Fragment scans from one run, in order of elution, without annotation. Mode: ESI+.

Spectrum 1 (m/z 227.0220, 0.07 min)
mz:55.0550 abundance:60
mz:57.0342 abundance:39
mz:57.0705 abundance:85
mz:69.0703 abundance:100
mz:72.0446 abundance:46
mz:81.0701 abundance:39
mz:83.0860 abundance:81
mz:84.9910 abundance:30
mz:109.1011 abundance:46
mz:159.1166 abundance:35

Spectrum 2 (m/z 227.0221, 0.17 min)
mz:55.0549 abundance:69
mz:57.0704 abundance:96
mz:69.0704 abundance:100
mz:71.0861 abundance:47
mz:83.0498 abundance:32
mz:83.0858 abundance:77
mz:95.0859 abundance:36
mz:144.8385 abundance:34
mz:159.1176 abundance:39
mz:173.1323 abundance:36

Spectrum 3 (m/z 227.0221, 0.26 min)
mz:55.0549 abundance:48
mz:57.0704 abundance:92
mz:69.0703 abundance:100
mz:71.0858 abundance:43
mz:83.0859 abundance:49
mz:121.1013 abundance:33
mz:123.0804 abundance:29

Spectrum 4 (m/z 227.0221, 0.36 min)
mz:55.0548 abundance:54
mz:57.0705 abundance:100
mz:69.0703 abundance:79
mz:71.0863 abundance:27
mz:81.0705 abundance:29
mz:83.0856 abundance:63
mz:85.1015 abundance:26
mz:95.0858 abundance:37
mz:143.0860 abundance:32
mz:185.1327 abundance:37

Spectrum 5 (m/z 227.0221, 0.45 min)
mz:55.0548 abundance:67
mz:57.0705 abundance:100
mz:69.0706 abundance:75
mz:71.0865 abundance:50
mz:83.0860 abundance:83
mz:86.0970 abundance:40
mz:93.0699 abundance:41
mz:95.0861 abundance:55
mz:171.1162 abundance:47
mz:183.1179 abundance:40

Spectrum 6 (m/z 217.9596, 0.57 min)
mz:73.0474 abundance:18
mz:91.0580 abundance:19
mz:176.9327 abundance:17
mz:194.9436 abundance:100
mz:195.9431 abundance:20
mz:196.9407 abundance:10
mz:198.0237 abundance:7
mz:200.0530 abundance:12
mz:212.9534 abundance:9
mz:217.9597 abundance:19

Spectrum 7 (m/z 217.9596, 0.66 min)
mz:73.0472 abundance:15
mz:91.0579 abundance:14
mz:176.9333 abundance:16
mz:194.9436 abundance:100
mz:195.9440 abundance:15
mz:196.9408 abundance:13
mz:200.0523 abundance:15
mz:203.1439 abundance:7
mz:212.9544 abundance:10
mz:217.9599 abundance:21

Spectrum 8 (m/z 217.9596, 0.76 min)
mz:73.0475 abundance:16
mz:91.0579 abundance:12
mz:176.9332 abundance:15
mz:194.9435 abundance:100
mz:195.9430 abundance:15
mz:196.9413 abundance:14
mz:200.0520 abundance:18
mz:203.1433 abundance:9
mz:212.9525 abundance:7
mz:217.9597 abundance:18

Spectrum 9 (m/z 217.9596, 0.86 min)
mz:73.0474 abundance:13
mz:91.0579 abundance:11
mz:174.0912 abundance:35
mz:176.9324 abundance:16
mz:194.9435 abundance:100
mz:195.9430 abundance:13
mz:200.0535 abundance:15
mz:202.0862 abundance:54
mz:204.0437 abundance:15
mz:217.9590 abundance:19

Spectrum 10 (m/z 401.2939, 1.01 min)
mz:74.0971 abundance:100
mz:93.8764 abundance:5
mz:123.5690 abundance:5
mz:124.6272 abundance:5
mz:162.6888 abundance:5
mz:183.1628 abundance:11
mz:219.3836 abundance:8
mz:219.4084 abundance:11

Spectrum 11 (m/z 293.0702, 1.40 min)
mz:74.0969 abundance:12
mz:95.0853 abundance:4
mz:109.0646 abundance:4
mz:179.1888 abundance:4
mz:212.0819 abundance:5
mz:216.8906 abundance:6
mz:229.1090 abundance:6
mz:239.9072 abundance:4
mz:244.8857 abundance:11
mz:293.0702 abundance:100

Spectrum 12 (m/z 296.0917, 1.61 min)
mz:57.0704 abundance:6
mz:69.0704 abundance:4
mz:74.0969 abundance:11
mz:95.0866 abundance:5
mz:159.1162 abundance:4
mz:236.0705 abundance:10
mz:244.8860 abundance:14
mz:281.0518 abundance:6
mz:283.0302 abundance:9
mz:296.0916 abundance:100

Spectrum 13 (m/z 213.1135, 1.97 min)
mz:67.0549 abundance:1
mz:74.0971 abundance:1
mz:82.0655 abundance:1
mz:95.0860 abundance:1
mz:140.9999 abundance:1
mz:158.0704 abundance:1
mz:192.9482 abundance:2
mz:196.0858 abundance:2
mz:198.0891 abundance:1
mz:213.1134 abundance:100

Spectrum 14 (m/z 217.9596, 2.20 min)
mz:73.0473 abundance:9
mz:90.9772 abundance:10
mz:91.0577 abundance:8
mz:176.9330 abundance:13
mz:194.9437 abundance:100
mz:195.9433 abundance:14
mz:196.9400 abundance:12
mz:200.0536 abundance:11
mz:212.9548 abundance:8
mz:217.9598 abundance:16

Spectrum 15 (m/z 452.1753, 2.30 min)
mz:74.0969 abundance:4
mz:173.1066 abundance:10
mz:216.1125 abundance:13
mz:253.2940 abundance:4
mz:266.1403 abundance:22
mz:267.1428 abundance:4
mz:280.0750 abundance:4
mz:287.8671 abundance:4
mz:298.1304 abundance:21
mz:452.1744 abundance:100

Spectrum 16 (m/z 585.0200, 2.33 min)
mz:216.8383 abundance:10
mz:314.9955 abundance:100
mz:315.9985 abundance:14
mz:316.9922 abundance:9
mz:406.0571 abundance:3
mz:583.0228 abundance:4

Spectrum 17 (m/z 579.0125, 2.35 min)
mz:58.9957 abundance:14
mz:253.9905 abundance:10
mz:272.0005 abundance:18
mz:290.0114 abundance:9
mz:326.9883 abundance:22
mz:344.9994 abundance:100
mz:346.0009 abundance:14
mz:346.9954 abundance:9
mz:363.0106 abundance:19
mz:579.0045 abundance:12

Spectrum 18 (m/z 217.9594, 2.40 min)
mz:73.0474 abundance:9
mz:90.9772 abundance:10
mz:91.0578 abundance:9
mz:133.1008 abundance:6
mz:176.9328 abundance:17
mz:194.9434 abundance:100
mz:195.9423 abundance:16
mz:196.9398 abundance:12
mz:200.0533 abundance:18
mz:217.9600 abundance:20

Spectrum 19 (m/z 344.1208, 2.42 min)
mz:57.0706 abundance:11
mz:74.0970 abundance:100
mz:75.1002 abundance:4
mz:92.0500 abundance:4
mz:108.0446 abundance:10
mz:156.0113 abundance:49
mz:219.8443 abundance:5
mz:271.0314 abundance:17

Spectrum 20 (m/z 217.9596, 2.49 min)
mz:73.0474 abundance:9
mz:90.9769 abundance:10
mz:174.9839 abundance:8
mz:176.9323 abundance:20
mz:194.9435 abundance:100
mz:195.9427 abundance:12
mz:196.9393 abundance:11
mz:200.0525 abundance:14
mz:203.1424 abundance:7
mz:217.9596 abundance:16

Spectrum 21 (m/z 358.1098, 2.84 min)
mz:57.0706 abundance:12
mz:74.0971 abundance:100
mz:75.1003 abundance:4
mz:92.0500 abundance:5
mz:108.0448 abundance:9
mz:156.0115 abundance:42
mz:157.0149 abundance:4
mz:285.0210 abundance:10
mz:287.0182 abundance:4

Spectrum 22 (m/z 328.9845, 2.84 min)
mz:58.8934 abundance:4
mz:74.0968 abundance:8
mz:156.0111 abundance:13
mz:187.1120 abundance:43
mz:188.1149 abundance:5
mz:297.0927 abundance:6
mz:328.9846 abundance:100

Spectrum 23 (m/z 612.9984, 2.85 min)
mz:219.9267 abundance:4
mz:328.9847 abundance:100
mz:329.9878 abundance:14
mz:330.9814 abundance:31
mz:611.0070 abundance:4
mz:612.9972 abundance:4

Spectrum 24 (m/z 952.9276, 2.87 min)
mz:328.9843 abundance:12
mz:453.9733 abundance:6
mz:566.8370 abundance:6
mz:644.9348 abundance:37
mz:645.9330 abundance:14
mz:646.9326 abundance:100
mz:647.9410 abundance:27
mz:648.9340 abundance:19
mz:664.9361 abundance:10
mz:904.5497 abundance:5

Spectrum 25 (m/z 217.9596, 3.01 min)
mz:73.0472 abundance:11
mz:90.9768 abundance:16
mz:91.0574 abundance:11
mz:176.9325 abundance:17
mz:177.0906 abundance:34
mz:194.9435 abundance:100
mz:195.9428 abundance:16
mz:196.9395 abundance:14
mz:200.0524 abundance:14
mz:217.9598 abundance:27

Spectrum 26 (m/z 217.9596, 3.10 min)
mz:73.0473 abundance:14
mz:90.9773 abundance:15
mz:91.0578 abundance:11
mz:176.9327 abundance:21
mz:177.0912 abundance:36
mz:194.9436 abundance:100
mz:195.9434 abundance:11
mz:196.9402 abundance:12
mz:200.0533 abundance:14
mz:217.9590 abundance:23

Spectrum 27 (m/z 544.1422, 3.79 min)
mz:223.1233 abundance:5
mz:224.1291 abundance:7
mz:251.1542 abundance:16
mz:252.1598 abundance:10
mz:261.1381 abundance:14
mz:279.1492 abundance:41
mz:280.1553 abundance:22
mz:456.1047 abundance:4
mz:516.1118 abundance:7
mz:544.1412 abundance:100

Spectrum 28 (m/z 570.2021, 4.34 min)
mz:223.1221 abundance:4
mz:251.1533 abundance:10
mz:252.1610 abundance:5
mz:261.1385 abundance:15
mz:279.1492 abundance:30
mz:280.1563 abundance:14
mz:480.1693 abundance:6
mz:498.1807 abundance:8
mz:499.1853 abundance:4
mz:570.2015 abundance:100

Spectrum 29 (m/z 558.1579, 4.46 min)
mz:261.1385 abundance:16
mz:263.1533 abundance:9
mz:264.1626 abundance:35
mz:293.1642 abundance:18
mz:294.1698 abundance:9
mz:297.7973 abundance:7
mz:454.1051 abundance:11
mz:527.1362 abundance:9
mz:530.1305 abundance:8
mz:558.1570 abundance:100

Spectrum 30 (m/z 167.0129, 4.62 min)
mz:57.0453 abundance:4
mz:80.9456 abundance:5
mz:84.9602 abundance:100
mz:92.0498 abundance:5
mz:102.9705 abundance:11
mz:116.9662 abundance:17
mz:128.9509 abundance:5
mz:139.9820 abundance:17
mz:144.9613 abundance:7
mz:146.9613 abundance:4

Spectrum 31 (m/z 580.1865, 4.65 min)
mz:198.0914 abundance:15
mz:214.0861 abundance:15
mz:226.0863 abundance:5
mz:242.0832 abundance:6
mz:242.1175 abundance:10
mz:270.1123 abundance:100
mz:271.1158 abundance:18

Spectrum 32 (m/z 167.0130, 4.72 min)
mz:80.9455 abundance:5
mz:84.9602 abundance:100
mz:92.0499 abundance:4
mz:102.9706 abundance:10
mz:116.9663 abundance:18
mz:128.9510 abundance:6
mz:139.9822 abundance:15
mz:144.9613 abundance:7
mz:146.9611 abundance:4
mz:154.9690 abundance:4

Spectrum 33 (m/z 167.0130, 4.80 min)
mz:57.0454 abundance:4
mz:80.9458 abundance:5
mz:84.9603 abundance:100
mz:92.0499 abundance:4
mz:102.9707 abundance:10
mz:116.9665 abundance:19
mz:125.9864 abundance:4
mz:128.9511 abundance:6
mz:139.9821 abundance:18
mz:144.9611 abundance:6

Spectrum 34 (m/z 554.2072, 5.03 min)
mz:218.9530 abundance:13
mz:263.1543 abundance:65
mz:264.1604 abundance:35
mz:265.1655 abundance:5
mz:296.1501 abundance:5
mz:368.1733 abundance:4
mz:482.1857 abundance:15
mz:483.1883 abundance:8
mz:554.2070 abundance:100

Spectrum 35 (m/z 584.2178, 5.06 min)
mz:74.0969 abundance:7
mz:222.8302 abundance:10
mz:261.1376 abundance:18
mz:264.1601 abundance:11
mz:293.1648 abundance:12
mz:294.1365 abundance:8
mz:294.1722 abundance:8
mz:512.1920 abundance:12
mz:553.1972 abundance:15
mz:584.2156 abundance:100

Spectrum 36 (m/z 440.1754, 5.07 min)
mz:74.0971 abundance:11
mz:204.0432 abundance:9
mz:219.0294 abundance:6
mz:253.1333 abundance:100
mz:254.1391 abundance:38
mz:255.1490 abundance:80
mz:256.1515 abundance:13
mz:269.1285 abundance:13
mz:285.1244 abundance:13
mz:440.1746 abundance:41

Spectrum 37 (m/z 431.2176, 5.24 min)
mz:57.0705 abundance:5
mz:74.0970 abundance:31
mz:266.0812 abundance:20
mz:284.0922 abundance:19
mz:312.0851 abundance:82
mz:312.1224 abundance:100
mz:313.0886 abundance:18
mz:313.1260 abundance:18
mz:330.0972 abundance:28
mz:331.0993 abundance:6

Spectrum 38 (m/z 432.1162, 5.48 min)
mz:74.0970 abundance:8
mz:220.0169 abundance:7
mz:253.1335 abundance:100
mz:254.1363 abundance:21
mz:257.1285 abundance:8
mz:269.1283 abundance:19
mz:285.1234 abundance:27
mz:286.1270 abundance:6
mz:317.0967 abundance:5
mz:432.1162 abundance:13

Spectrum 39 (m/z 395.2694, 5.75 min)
mz:58.9497 abundance:4
mz:74.0972 abundance:41
mz:83.9295 abundance:4
mz:118.0864 abundance:100
mz:119.0897 abundance:7
mz:156.8031 abundance:5
mz:174.1028 abundance:5
mz:176.0538 abundance:5
mz:303.3275 abundance:8
mz:364.0451 abundance:6

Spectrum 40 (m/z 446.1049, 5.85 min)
mz:74.0969 abundance:8
mz:163.0990 abundance:7
mz:215.1177 abundance:6
mz:217.9031 abundance:11
mz:253.1333 abundance:100
mz:254.1369 abundance:20
mz:257.1276 abundance:6
mz:269.1278 abundance:20
mz:285.1236 abundance:27
mz:446.1015 abundance:7

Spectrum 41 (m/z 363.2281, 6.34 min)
mz:57.0706 abundance:7
mz:74.0971 abundance:100
mz:75.1001 abundance:5
mz:80.9483 abundance:5
mz:90.9770 abundance:4
mz:220.2173 abundance:15
mz:231.7372 abundance:4
mz:237.8107 abundance:4
mz:244.0969 abundance:28
mz:245.1004 abundance:9

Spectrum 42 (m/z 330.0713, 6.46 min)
mz:62.9824 abundance:23
mz:74.0970 abundance:16
mz:80.9484 abundance:6
mz:149.0956 abundance:6
mz:258.0863 abundance:42
mz:259.0902 abundance:6
mz:268.0977 abundance:6
mz:284.0914 abundance:15
mz:304.0909 abundance:7
mz:330.0710 abundance:100

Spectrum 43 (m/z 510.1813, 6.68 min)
mz:74.0969 abundance:13
mz:200.1070 abundance:15
mz:277.1335 abundance:11
mz:291.1497 abundance:46
mz:292.1567 abundance:100
mz:293.1611 abundance:23
mz:307.1423 abundance:9
mz:323.1387 abundance:41
mz:324.1437 abundance:15
mz:510.1810 abundance:60

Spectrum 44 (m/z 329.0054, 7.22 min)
mz:74.0969 abundance:11
mz:98.9846 abundance:100
mz:187.1112 abundance:13
mz:188.1154 abundance:3
mz:284.0914 abundance:6

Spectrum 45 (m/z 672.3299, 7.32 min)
mz:268.0968 abundance:100
mz:269.1000 abundance:21
mz:286.1068 abundance:13
mz:314.1382 abundance:14

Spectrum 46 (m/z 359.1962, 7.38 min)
mz:74.0970 abundance:14
mz:76.9404 abundance:4
mz:90.9772 abundance:6
mz:218.7670 abundance:16
mz:222.9332 abundance:4
mz:268.0644 abundance:5
mz:268.0968 abundance:100
mz:269.0999 abundance:20
mz:286.1069 abundance:13
mz:303.3402 abundance:4

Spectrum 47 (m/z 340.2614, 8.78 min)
mz:57.0706 abundance:13
mz:74.0970 abundance:100
mz:75.1003 abundance:4
mz:98.9846 abundance:38
mz:155.0466 abundance:5

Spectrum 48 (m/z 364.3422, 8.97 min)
mz:57.0706 abundance:12
mz:74.0970 abundance:100
mz:80.9481 abundance:4
mz:90.9767 abundance:6
mz:93.9675 abundance:4
mz:139.8866 abundance:4
mz:185.1322 abundance:4
mz:190.1474 abundance:5
mz:228.9597 abundance:4
mz:311.6651 abundance:4

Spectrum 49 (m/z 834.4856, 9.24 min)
mz:81.9421 abundance:4
mz:303.3475 abundance:3
mz:737.5014 abundance:100
mz:738.5058 abundance:48
mz:739.5095 abundance:11

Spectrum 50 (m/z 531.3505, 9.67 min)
mz:74.0969 abundance:18
mz:153.8562 abundance:3
mz:389.7786 abundance:4
mz:473.3433 abundance:17
mz:474.3439 abundance:5
mz:531.3483 abundance:100

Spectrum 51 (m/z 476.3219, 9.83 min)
mz:57.0706 abundance:15
mz:74.0970 abundance:100
mz:75.0764 abundance:5
mz:80.9483 abundance:11
mz:85.9744 abundance:5
mz:89.0597 abundance:8
mz:90.9770 abundance:12
mz:152.0482 abundance:6
mz:303.3254 abundance:10
mz:343.2221 abundance:8

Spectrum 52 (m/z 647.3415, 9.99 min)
mz:71.9250 abundance:3
mz:74.0971 abundance:5
mz:90.9772 abundance:6
mz:142.9388 abundance:4
mz:158.9642 abundance:3
mz:226.9504 abundance:3
mz:303.3447 abundance:4
mz:527.3927 abundance:20
mz:528.3951 abundance:6
mz:647.3409 abundance:100

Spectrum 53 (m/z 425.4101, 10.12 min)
mz:57.0707 abundance:12
mz:74.0970 abundance:100
mz:75.1003 abundance:4
mz:89.0598 abundance:7
mz:133.0856 abundance:4

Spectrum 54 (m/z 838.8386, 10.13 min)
mz:74.0972 abundance:4
mz:90.9771 abundance:50
mz:158.9640 abundance:46
mz:226.9513 abundance:100
mz:227.9538 abundance:4
mz:294.9383 abundance:3
mz:303.3344 abundance:6
mz:362.9251 abundance:14
mz:430.9130 abundance:5

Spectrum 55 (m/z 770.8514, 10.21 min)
mz:74.0970 abundance:3
mz:80.9481 abundance:5
mz:90.9771 abundance:64
mz:158.9641 abundance:56
mz:226.9515 abundance:100
mz:226.9777 abundance:3
mz:362.9274 abundance:10

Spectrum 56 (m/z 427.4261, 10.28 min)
mz:57.0705 abundance:4
mz:74.0970 abundance:44
mz:90.9771 abundance:100
mz:158.9641 abundance:51
mz:226.9514 abundance:24

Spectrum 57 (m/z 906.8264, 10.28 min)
mz:90.9770 abundance:56
mz:158.9640 abundance:51
mz:216.9228 abundance:5
mz:217.9152 abundance:6
mz:217.9418 abundance:6
mz:226.9512 abundance:100
mz:227.9547 abundance:5
mz:294.9385 abundance:5
mz:362.9261 abundance:22
mz:430.9104 abundance:7

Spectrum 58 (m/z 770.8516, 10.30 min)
mz:74.0969 abundance:5
mz:80.9484 abundance:4
mz:90.9771 abundance:68
mz:129.9878 abundance:3
mz:158.9641 abundance:60
mz:216.9221 abundance:4
mz:226.9515 abundance:100
mz:227.9548 abundance:4
mz:294.9384 abundance:4
mz:362.9265 abundance:9

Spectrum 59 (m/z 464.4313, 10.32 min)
mz:57.0706 abundance:15
mz:71.0859 abundance:4
mz:74.0971 abundance:100
mz:75.1002 abundance:5
mz:85.1014 abundance:3
mz:87.0443 abundance:3
mz:89.0602 abundance:15
mz:133.0855 abundance:3

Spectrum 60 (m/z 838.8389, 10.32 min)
mz:74.0971 abundance:8
mz:90.9771 abundance:54
mz:129.9877 abundance:5
mz:158.9641 abundance:57
mz:216.9789 abundance:12
mz:226.9515 abundance:100
mz:227.9541 abundance:5
mz:294.9387 abundance:7
mz:362.9265 abundance:17
mz:430.9127 abundance:6

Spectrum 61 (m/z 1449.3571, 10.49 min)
mz:161.0342 abundance:5
mz:161.0479 abundance:2
mz:161.1455 abundance:3
mz:161.1587 abundance:2
mz:226.9522 abundance:2
mz:287.0093 abundance:2
mz:299.0633 abundance:2
mz:301.0612 abundance:2
mz:359.0702 abundance:2
mz:1449.3580 abundance:100

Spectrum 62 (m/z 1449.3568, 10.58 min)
mz:161.0338 abundance:5
mz:161.1447 abundance:4
mz:285.0097 abundance:1
mz:287.0060 abundance:1
mz:303.3185 abundance:1
mz:357.0673 abundance:2
mz:361.0250 abundance:1
mz:1434.3419 abundance:2
mz:1435.3361 abundance:1
mz:1449.3573 abundance:100

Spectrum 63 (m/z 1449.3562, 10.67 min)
mz:161.0341 abundance:5
mz:161.0506 abundance:1
mz:161.1450 abundance:4
mz:167.0565 abundance:1
mz:286.0099 abundance:1
mz:287.0085 abundance:2
mz:299.0625 abundance:2
mz:303.3328 abundance:2
mz:361.0267 abundance:2
mz:1449.3574 abundance:100

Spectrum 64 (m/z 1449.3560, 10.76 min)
mz:161.0342 abundance:5
mz:161.0506 abundance:1
mz:161.1451 abundance:4
mz:167.0555 abundance:2
mz:217.0544 abundance:6
mz:285.0114 abundance:2
mz:301.0604 abundance:2
mz:357.0676 abundance:2
mz:361.0259 abundance:2
mz:1449.3571 abundance:100

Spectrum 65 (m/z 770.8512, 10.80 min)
mz:62.9823 abundance:4
mz:74.0970 abundance:21
mz:90.9771 abundance:60
mz:129.9873 abundance:10
mz:158.9641 abundance:62
mz:226.9514 abundance:100
mz:227.9551 abundance:4
mz:265.9627 abundance:6
mz:303.3447 abundance:4
mz:362.9247 abundance:6

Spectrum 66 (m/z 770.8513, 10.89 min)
mz:57.0707 abundance:3
mz:74.0970 abundance:9
mz:90.9772 abundance:60
mz:129.9878 abundance:6
mz:158.9642 abundance:54
mz:226.9516 abundance:100
mz:227.9549 abundance:5
mz:362.9265 abundance:11

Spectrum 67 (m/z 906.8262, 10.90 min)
mz:74.0970 abundance:24
mz:90.9771 abundance:45
mz:129.9880 abundance:5
mz:158.9641 abundance:47
mz:226.9514 abundance:100
mz:265.9622 abundance:6
mz:294.9395 abundance:6
mz:362.9261 abundance:17
mz:430.9133 abundance:8
mz:567.4732 abundance:3

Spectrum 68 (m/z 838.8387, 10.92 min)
mz:74.0970 abundance:63
mz:90.9771 abundance:52
mz:129.9874 abundance:6
mz:158.9640 abundance:46
mz:218.0849 abundance:8
mz:226.9514 abundance:100
mz:227.9543 abundance:6
mz:294.9378 abundance:7
mz:362.9253 abundance:17
mz:430.9112 abundance:7

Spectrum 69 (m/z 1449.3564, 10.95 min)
mz:161.0342 abundance:5
mz:161.1451 abundance:3
mz:217.2738 abundance:2
mz:226.9510 abundance:5
mz:285.0105 abundance:2
mz:287.0096 abundance:2
mz:299.0625 abundance:2
mz:301.0594 abundance:2
mz:361.0278 abundance:2
mz:1449.3579 abundance:100

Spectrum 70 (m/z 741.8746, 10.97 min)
mz:62.9824 abundance:9
mz:74.0971 abundance:27
mz:90.9771 abundance:67
mz:129.9877 abundance:100
mz:142.9886 abundance:5
mz:158.9643 abundance:50
mz:197.9753 abundance:22
mz:198.9558 abundance:6
mz:226.9514 abundance:79
mz:265.9623 abundance:90

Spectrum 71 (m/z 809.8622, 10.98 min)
mz:57.0705 abundance:9
mz:74.0971 abundance:48
mz:90.9772 abundance:63
mz:129.9878 abundance:85
mz:158.9643 abundance:48
mz:197.9753 abundance:27
mz:226.9514 abundance:77
mz:265.9624 abundance:100
mz:362.9278 abundance:8
mz:401.9381 abundance:7

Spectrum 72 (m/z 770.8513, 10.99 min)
mz:57.0704 abundance:4
mz:74.0972 abundance:11
mz:90.9771 abundance:67
mz:129.9876 abundance:6
mz:158.9641 abundance:55
mz:226.9514 abundance:100
mz:226.9776 abundance:4
mz:227.9545 abundance:4
mz:265.9623 abundance:4
mz:362.9272 abundance:10

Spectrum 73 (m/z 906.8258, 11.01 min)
mz:74.0971 abundance:33
mz:90.9771 abundance:45
mz:129.9877 abundance:7
mz:158.9641 abundance:54
mz:226.9514 abundance:100
mz:227.9556 abundance:4
mz:265.9606 abundance:7
mz:294.9382 abundance:5
mz:362.9269 abundance:23
mz:430.9141 abundance:9

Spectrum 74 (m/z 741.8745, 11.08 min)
mz:62.9825 abundance:10
mz:74.0970 abundance:30
mz:90.9771 abundance:72
mz:129.9876 abundance:100
mz:158.9643 abundance:43
mz:197.9742 abundance:24
mz:217.8851 abundance:25
mz:226.9511 abundance:71
mz:265.9621 abundance:88
mz:266.9643 abundance:7

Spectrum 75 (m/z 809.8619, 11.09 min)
mz:57.0706 abundance:10
mz:62.9824 abundance:9
mz:74.0970 abundance:42
mz:90.9771 abundance:58
mz:129.9876 abundance:81
mz:158.9641 abundance:49
mz:197.9751 abundance:22
mz:226.9516 abundance:76
mz:265.9621 abundance:100
mz:266.9647 abundance:8

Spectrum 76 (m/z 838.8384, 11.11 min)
mz:74.0970 abundance:67
mz:90.9771 abundance:49
mz:129.9878 abundance:6
mz:158.9641 abundance:51
mz:216.9287 abundance:19
mz:226.9513 abundance:100
mz:227.9554 abundance:4
mz:294.9382 abundance:6
mz:362.9267 abundance:18
mz:430.9097 abundance:6

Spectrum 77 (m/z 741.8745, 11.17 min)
mz:62.9825 abundance:11
mz:74.0970 abundance:23
mz:90.9772 abundance:60
mz:129.9877 abundance:100
mz:158.9639 abundance:46
mz:197.9752 abundance:17
mz:217.8802 abundance:15
mz:226.9515 abundance:60
mz:227.9554 abundance:6
mz:265.9622 abundance:82

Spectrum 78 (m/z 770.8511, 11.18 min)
mz:57.0704 abundance:3
mz:74.0971 abundance:10
mz:90.9771 abundance:66
mz:129.9875 abundance:4
mz:158.9640 abundance:58
mz:226.9514 abundance:100
mz:227.9545 abundance:5
mz:294.9370 abundance:4
mz:362.9249 abundance:11

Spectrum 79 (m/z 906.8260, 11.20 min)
mz:74.0969 abundance:21
mz:90.9771 abundance:52
mz:129.9877 abundance:5
mz:158.9640 abundance:53
mz:226.9513 abundance:100
mz:265.9620 abundance:4
mz:294.9377 abundance:5
mz:362.2658 abundance:4
mz:362.9246 abundance:22
mz:430.9126 abundance:8

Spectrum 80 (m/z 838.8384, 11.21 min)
mz:74.0970 abundance:52
mz:90.9771 abundance:52
mz:129.9873 abundance:5
mz:158.9640 abundance:52
mz:218.2459 abundance:7
mz:226.9515 abundance:100
mz:265.9609 abundance:5
mz:294.9375 abundance:5
mz:362.9265 abundance:20
mz:430.9118 abundance:4

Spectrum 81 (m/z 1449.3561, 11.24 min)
mz:158.9642 abundance:2
mz:161.0338 abundance:4
mz:161.1449 abundance:3
mz:226.9515 abundance:6
mz:285.0103 abundance:2
mz:299.0616 abundance:2
mz:357.0697 abundance:2
mz:430.9142 abundance:2
mz:1434.3363 abundance:2
mz:1449.3572 abundance:100

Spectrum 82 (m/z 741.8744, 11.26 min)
mz:62.9824 abundance:8
mz:74.0970 abundance:17
mz:90.9772 abundance:75
mz:129.9877 abundance:100
mz:158.9642 abundance:49
mz:197.9753 abundance:26
mz:217.8887 abundance:24
mz:226.9515 abundance:76
mz:265.9626 abundance:90
mz:266.9647 abundance:8

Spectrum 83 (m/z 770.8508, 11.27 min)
mz:74.0971 abundance:7
mz:90.9771 abundance:70
mz:129.9881 abundance:4
mz:158.9641 abundance:68
mz:226.9513 abundance:100
mz:227.9551 abundance:4
mz:265.9622 abundance:4
mz:294.9384 abundance:4
mz:362.9258 abundance:12

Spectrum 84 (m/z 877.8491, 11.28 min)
mz:62.9821 abundance:8
mz:74.0970 abundance:76
mz:90.9771 abundance:64
mz:129.9876 abundance:84
mz:158.9640 abundance:53
mz:197.9755 abundance:24
mz:226.9511 abundance:90
mz:265.9618 abundance:100
mz:303.3414 abundance:9
mz:362.9229 abundance:16

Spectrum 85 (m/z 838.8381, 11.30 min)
mz:74.0970 abundance:42
mz:90.9771 abundance:50
mz:129.9876 abundance:4
mz:158.9641 abundance:52
mz:226.9514 abundance:100
mz:227.9538 abundance:4
mz:265.9626 abundance:4
mz:294.9395 abundance:4
mz:362.9263 abundance:17
mz:430.9127 abundance:4

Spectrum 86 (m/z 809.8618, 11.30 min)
mz:57.0706 abundance:10
mz:62.9823 abundance:14
mz:74.0971 abundance:51
mz:90.9771 abundance:82
mz:129.9877 abundance:99
mz:158.9639 abundance:63
mz:197.9749 abundance:29
mz:218.0592 abundance:18
mz:226.9515 abundance:92
mz:265.9623 abundance:100

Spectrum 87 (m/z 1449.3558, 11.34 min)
mz:158.9642 abundance:2
mz:161.0338 abundance:4
mz:161.1448 abundance:3
mz:226.9512 abundance:8
mz:285.0111 abundance:2
mz:299.0631 abundance:2
mz:301.0589 abundance:2
mz:362.9268 abundance:2
mz:430.9147 abundance:2
mz:1449.3563 abundance:100

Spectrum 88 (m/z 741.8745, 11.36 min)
mz:62.9822 abundance:13
mz:74.0970 abundance:19
mz:90.9771 abundance:79
mz:129.9877 abundance:100
mz:158.9642 abundance:57
mz:197.9750 abundance:29
mz:217.8960 abundance:20
mz:226.9516 abundance:79
mz:265.9624 abundance:98
mz:266.9659 abundance:7

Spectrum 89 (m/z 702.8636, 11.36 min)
mz:74.0970 abundance:3
mz:89.0602 abundance:8
mz:90.9771 abundance:74
mz:129.9874 abundance:4
mz:133.0860 abundance:3
mz:158.9641 abundance:64
mz:226.9514 abundance:100
mz:227.9554 abundance:4
mz:362.9256 abundance:5

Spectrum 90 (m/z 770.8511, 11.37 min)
mz:74.0971 abundance:5
mz:90.9771 abundance:64
mz:129.9872 abundance:3
mz:158.9641 abundance:58
mz:216.9327 abundance:6
mz:226.9514 abundance:100
mz:227.9540 abundance:4
mz:294.9378 abundance:3
mz:362.9259 abundance:9

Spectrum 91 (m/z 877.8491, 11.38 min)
mz:74.0970 abundance:85
mz:90.9771 abundance:72
mz:129.9876 abundance:88
mz:158.9641 abundance:62
mz:197.9747 abundance:21
mz:226.9516 abundance:96
mz:265.9625 abundance:100
mz:333.9492 abundance:6
mz:362.9235 abundance:16
mz:401.9359 abundance:15

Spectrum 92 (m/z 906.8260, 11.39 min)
mz:74.0969 abundance:8
mz:90.9771 abundance:43
mz:129.9878 abundance:3
mz:158.9641 abundance:47
mz:216.8722 abundance:12
mz:226.9514 abundance:100
mz:227.9544 abundance:3
mz:294.9378 abundance:7
mz:362.9258 abundance:20
mz:430.9130 abundance:8

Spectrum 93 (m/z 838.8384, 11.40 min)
mz:74.0970 abundance:35
mz:90.9771 abundance:55
mz:129.9874 abundance:3
mz:158.9641 abundance:54
mz:226.9513 abundance:100
mz:227.9543 abundance:4
mz:294.9399 abundance:6
mz:362.9269 abundance:18
mz:430.9121 abundance:5

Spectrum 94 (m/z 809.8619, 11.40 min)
mz:74.0970 abundance:39
mz:90.9771 abundance:68
mz:129.9877 abundance:92
mz:158.9641 abundance:60
mz:197.9756 abundance:21
mz:226.9516 abundance:84
mz:265.9330 abundance:8
mz:265.9625 abundance:100
mz:266.9633 abundance:7
mz:303.3309 abundance:16

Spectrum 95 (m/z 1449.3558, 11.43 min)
mz:158.9639 abundance:2
mz:161.0343 abundance:5
mz:161.1454 abundance:4
mz:226.9514 abundance:9
mz:299.0627 abundance:2
mz:357.0714 abundance:2
mz:361.0240 abundance:2
mz:362.9258 abundance:3
mz:430.9150 abundance:2
mz:1449.3568 abundance:100

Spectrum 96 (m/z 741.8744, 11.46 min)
mz:62.9824 abundance:13
mz:74.0970 abundance:12
mz:85.9986 abundance:5
mz:90.9771 abundance:67
mz:129.9875 abundance:100
mz:158.9640 abundance:54
mz:197.9747 abundance:23
mz:226.9510 abundance:68
mz:265.9622 abundance:79
mz:303.3189 abundance:9

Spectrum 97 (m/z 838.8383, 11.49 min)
mz:74.0970 abundance:29
mz:90.9771 abundance:49
mz:158.9640 abundance:53
mz:216.9131 abundance:6
mz:226.9513 abundance:100
mz:227.9544 abundance:3
mz:294.9380 abundance:5
mz:362.9259 abundance:17
mz:430.9161 abundance:4

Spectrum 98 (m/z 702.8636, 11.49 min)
mz:89.0604 abundance:7
mz:90.9772 abundance:74
mz:133.0858 abundance:4
mz:158.9641 abundance:61
mz:226.9515 abundance:100
mz:227.9547 abundance:4
mz:362.9260 abundance:5

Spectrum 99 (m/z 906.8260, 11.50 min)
mz:74.0970 abundance:8
mz:90.9771 abundance:42
mz:129.9875 abundance:3
mz:158.9641 abundance:47
mz:226.9514 abundance:100
mz:227.9539 abundance:4
mz:265.9620 abundance:4
mz:294.9386 abundance:4
mz:362.9255 abundance:18
mz:430.9149 abundance:6

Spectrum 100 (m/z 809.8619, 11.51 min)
mz:59.0498 abundance:14
mz:74.0971 abundance:40
mz:87.0442 abundance:9
mz:90.9771 abundance:74
mz:129.9877 abundance:100
mz:158.9640 abundance:50
mz:197.9750 abundance:25
mz:226.9513 abundance:95
mz:265.9621 abundance:99
mz:401.9379 abundance:7

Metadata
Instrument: Q Exactive HF
Preparation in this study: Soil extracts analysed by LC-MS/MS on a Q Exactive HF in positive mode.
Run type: pooled QC
Title: Tuebingen Forest Soil Meta-Metabolome
Tags: Soil, Meta-Metabolome
MassIVE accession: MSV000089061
